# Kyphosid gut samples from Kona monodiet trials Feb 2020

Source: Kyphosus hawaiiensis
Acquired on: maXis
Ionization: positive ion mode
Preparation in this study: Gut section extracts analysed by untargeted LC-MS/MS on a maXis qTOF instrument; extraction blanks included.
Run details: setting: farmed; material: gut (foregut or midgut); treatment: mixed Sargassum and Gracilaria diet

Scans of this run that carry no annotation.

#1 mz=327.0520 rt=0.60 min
199.992 → 999, 191.077 → 978, 191.040 → 646, 178.009 → 565, 169.986 → 519, 200.041 → 386, 205.068 → 273, 142.948 → 258, 150.013 → 214, 180.903 → 194, 164.927 → 185, 120.003 → 151, 134.018 → 151, 160.983 → 150, 186.912 → 128, 164.028 → 111, 214.007 → 109, 221.019 → 107, 219.083 → 106, 178.945 → 94, 192.024 → 93, 197.100 → 65, 178.058 → 58, 175.119 → 56, 201.988 → 52, 182.967 → 50, 280.092 → 50, 200.996 → 47, 170.971 → 47, 104.106 → 46, 180.077 → 46, 179.095 → 44

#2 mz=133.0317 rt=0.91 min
86.096 → 999, 91.053 → 274, 107.051 → 121, 119.046 → 62, 87.099 → 58, 117.057 → 49

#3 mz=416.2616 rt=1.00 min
303.177 → 999, 152.057 → 358, 285.167 → 352, 304.180 → 302, 321.189 → 296, 275.181 → 189, 305.175 → 160, 86.096 → 156, 286.163 → 143, 137.046 → 111, 319.153 → 109, 322.190 → 108, 172.082 → 101, 132.103 → 97, 267.156 → 91, 257.171 → 88, 239.161 → 70, 287.163 → 67, 276.185 → 60, 208.103 → 52, 190.093 → 47, 268.143 → 44, 337.164 → 43, 320.156 → 43, 130.085 → 41

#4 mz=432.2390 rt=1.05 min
152.057 → 999, 319.155 → 297, 337.166 → 199, 224.082 → 77, 137.045 → 76, 147.112 → 75, 206.069 → 73, 153.058 → 68, 320.155 → 68, 187.109 → 66, 187.073 → 59, 206.034 → 53, 183.115 → 44, 301.146 → 41

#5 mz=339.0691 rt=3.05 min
134.027 → 999, 188.071 → 501, 88.021 → 302, 146.060 → 218, 205.095 → 66, 189.073 → 45, 176.037 → 44, 130.032 → 43, 136.025 → 42

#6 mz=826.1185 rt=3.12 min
622.028 → 999, 188.071 → 348, 205.098 → 139, 623.033 → 136, 189.074 → 50

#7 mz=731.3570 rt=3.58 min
200.103 → 999, 313.188 → 619, 412.259 → 160, 314.190 → 140, 183.077 → 136, 185.164 → 110, 302.136 → 95, 201.107 → 93, 384.261 → 92, 213.161 → 92, 731.358 → 89, 231.061 → 86, 532.259 → 77, 514.212 → 66, 205.081 → 62, 320.109 → 60, 413.260 → 59, 328.186 → 49, 527.281 → 45, 443.220 → 41, 642.306 → 41, 213.087 → 40

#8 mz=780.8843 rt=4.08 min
187.145 → 999, 215.140 → 914, 244.094 → 814, 133.061 → 508, 227.068 → 492, 401.167 → 472, 775.342 → 465, 262.105 → 434, 316.187 → 422, 344.182 → 411, 558.314 → 403, 298.177 → 349, 383.159 → 288, 300.121 → 287, 768.405 → 279, 643.301 → 278, 639.374 → 277, 243.134 → 252, 187.110 → 250, 443.251 → 209, 540.301 → 196, 411.263 → 188, 776.353 → 184, 494.191 → 170, 312.156 → 169, 86.095 → 165, 572.291 → 154, 120.080 → 149, 188.150 → 148, 226.084 → 141, 512.198 → 141, 216.143 → 132, 526.286 → 130, 544.303 → 130, 657.388 → 128, 215.106 → 127

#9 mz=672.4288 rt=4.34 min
341.219 → 999, 227.176 → 429, 200.140 → 331, 454.303 → 319, 199.181 → 297, 228.135 → 289, 426.308 → 188, 342.222 → 185, 86.096 → 130, 567.387 → 106, 300.156 → 84, 455.307 → 79, 409.280 → 65, 171.113 → 55, 539.391 → 51, 228.180 → 48, 185.165 → 44, 672.426 → 44, 427.311 → 43, 200.184 → 42, 183.111 → 41, 229.137 → 40

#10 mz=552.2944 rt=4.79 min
184.074 → 999, 552.293 → 321, 104.106 → 290, 534.282 → 92, 185.077 → 49, 125.000 → 42

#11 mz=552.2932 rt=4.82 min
184.074 → 999, 552.294 → 318, 104.107 → 265, 534.283 → 95, 185.077 → 67, 86.096 → 46, 258.112 → 43

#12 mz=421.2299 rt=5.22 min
421.230 → 999, 347.193 → 882, 104.968 → 176, 348.197 → 156, 402.267 → 100, 122.979 → 84, 95.086 → 38

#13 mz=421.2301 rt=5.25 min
421.230 → 999, 347.194 → 947, 104.967 → 179, 402.264 → 161, 122.978 → 145, 348.195 → 113, 403.265 → 78, 95.085 → 56

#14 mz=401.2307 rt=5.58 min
401.232 → 999, 201.162 → 83, 381.314 → 75, 133.101 → 72, 399.329 → 71

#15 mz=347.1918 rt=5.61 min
179.143 → 999, 347.192 → 612, 180.147 → 145, 104.967 → 100, 122.977 → 72

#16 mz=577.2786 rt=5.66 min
577.278 → 999, 142.938 → 232, 575.258 → 135, 457.334 → 70, 574.258 → 51, 459.343 → 26, 184.076 → 25, 458.335 → 22, 441.333 → 22, 335.186 → 19

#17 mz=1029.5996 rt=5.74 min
417.337 → 999, 497.293 → 340, 435.348 → 290, 418.341 → 284, 515.304 → 265, 399.327 → 154, 498.297 → 103, 516.308 → 90, 436.351 → 87, 869.685 → 60, 419.343 → 52, 400.330 → 44

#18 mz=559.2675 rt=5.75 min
559.268 → 999, 142.939 → 209, 160.949 → 14, 184.073 → 9

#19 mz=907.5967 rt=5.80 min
417.337 → 999, 399.326 → 326, 418.340 → 325, 497.294 → 257, 435.347 → 186, 515.303 → 135, 381.316 → 109, 400.328 → 90, 498.295 → 69, 363.306 → 60, 436.349 → 58, 419.344 → 47, 461.270 → 46, 516.306 → 45

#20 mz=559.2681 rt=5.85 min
559.267 → 999, 142.939 → 479, 144.935 → 28, 164.920 → 22

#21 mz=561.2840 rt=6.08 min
561.283 → 999, 142.938 → 139, 559.265 → 9, 160.947 → 8, 144.936 → 6

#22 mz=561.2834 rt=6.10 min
561.284 → 999, 142.939 → 132, 144.936 → 10, 559.119 → 7, 160.949 → 7

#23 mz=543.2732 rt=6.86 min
142.938 → 999, 543.270 → 386, 541.299 → 83

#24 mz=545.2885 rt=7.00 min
142.939 → 999, 545.289 → 885, 543.271 → 42, 144.934 → 41

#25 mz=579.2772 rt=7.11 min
579.269 → 999, 195.003 → 975, 353.266 → 727, 301.143 → 552, 176.992 → 456, 385.275 → 278, 487.225 → 210, 354.271 → 150, 198.974 → 126, 230.995 → 125, 269.039 → 119, 561.260 → 118, 407.254 → 116, 341.053 → 106, 425.268 → 106, 488.232 → 103, 485.209 → 101, 302.147 → 99, 505.235 → 91, 426.271 → 91, 115.036 → 82, 249.002 → 80, 459.284 → 74, 196.006 → 55, 121.101 → 47, 91.051 → 43, 303.149 → 41, 119.086 → 41, 131.083 → 40, 577.260 → 40

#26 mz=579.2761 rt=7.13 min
579.269 → 999, 195.003 → 958, 301.142 → 727, 353.267 → 456, 176.993 → 401, 485.200 → 219, 385.279 → 181, 487.223 → 172, 302.145 → 166, 269.038 → 158, 488.228 → 151, 577.243 → 148, 425.265 → 109, 354.271 → 103, 230.993 → 101, 198.974 → 87, 561.256 → 84, 505.230 → 83, 121.102 → 55, 562.259 → 53

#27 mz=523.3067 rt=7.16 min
341.306 → 999, 184.074 → 592, 342.310 → 168, 104.106 → 114, 354.302 → 64, 339.290 → 60, 95.084 → 59, 285.280 → 57, 425.341 → 43, 173.022 → 42

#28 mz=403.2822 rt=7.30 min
403.283 → 999, 120.064 → 108, 171.118 → 88, 135.117 → 82, 131.086 → 79, 105.069 → 78, 95.085 → 77, 102.054 → 77, 175.148 → 54, 159.119 → 51

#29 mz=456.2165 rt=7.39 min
456.216 → 999, 371.181 → 119, 259.056 → 70, 171.593 → 29

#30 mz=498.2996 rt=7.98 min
498.299 → 999, 188.069 → 130, 496.282 → 102, 351.230 → 75, 496.343 → 67, 184.073 → 52, 495.397 → 36, 373.211 → 22, 136.078 → 21, 496.402 → 19, 142.063 → 18, 495.269 → 14, 312.203 → 13

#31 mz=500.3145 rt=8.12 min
500.314 → 999, 497.284 → 186, 188.070 → 121, 497.345 → 114, 498.295 → 90, 498.349 → 68, 375.226 → 56, 189.075 → 50, 498.449 → 50, 353.246 → 41, 176.146 → 37, 431.374 → 32, 306.246 → 29

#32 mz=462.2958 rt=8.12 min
462.297 → 999, 148.004 → 208, 459.356 → 50, 133.030 → 33

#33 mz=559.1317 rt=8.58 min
559.132 → 999, 486.436 → 159, 465.239 → 136, 123.117 → 83, 198.974 → 82, 487.440 → 75, 557.281 → 65, 123.043 → 55, 420.386 → 51

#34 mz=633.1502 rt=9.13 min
633.149 → 999, 321.245 → 51, 184.890 → 45, 145.051 → 44, 349.275 → 42, 357.071 → 33, 631.458 → 32, 223.061 → 29, 322.245 → 25, 80.947 → 24, 151.110 → 23

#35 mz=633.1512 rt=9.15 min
633.149 → 999, 145.049 → 64, 554.321 → 42, 184.888 → 38, 322.250 → 34, 286.010 → 27, 284.816 → 26

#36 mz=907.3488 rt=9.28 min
907.350 → 999, 515.200 → 10

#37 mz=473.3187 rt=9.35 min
361.193 → 999, 305.132 → 615, 249.069 → 337, 362.198 → 335, 417.256 → 198, 306.135 → 129, 418.257 → 79, 162.906 → 60

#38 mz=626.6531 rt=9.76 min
623.031 → 999, 624.034 → 770, 570.413 → 173, 541.009 → 137, 190.902 → 130, 542.008 → 109, 625.038 → 101, 349.277 → 86, 477.991 → 64, 393.972 → 57, 394.971 → 46, 560.015 → 46, 478.993 → 46, 416.980 → 43

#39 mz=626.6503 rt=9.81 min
623.031 → 999, 624.035 → 919, 541.007 → 185, 190.902 → 159, 625.039 → 112, 542.017 → 71, 622.026 → 57, 311.296 → 56, 394.973 → 44, 455.985 → 42, 570.413 → 41

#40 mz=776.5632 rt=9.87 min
776.565 → 999, 184.074 → 45
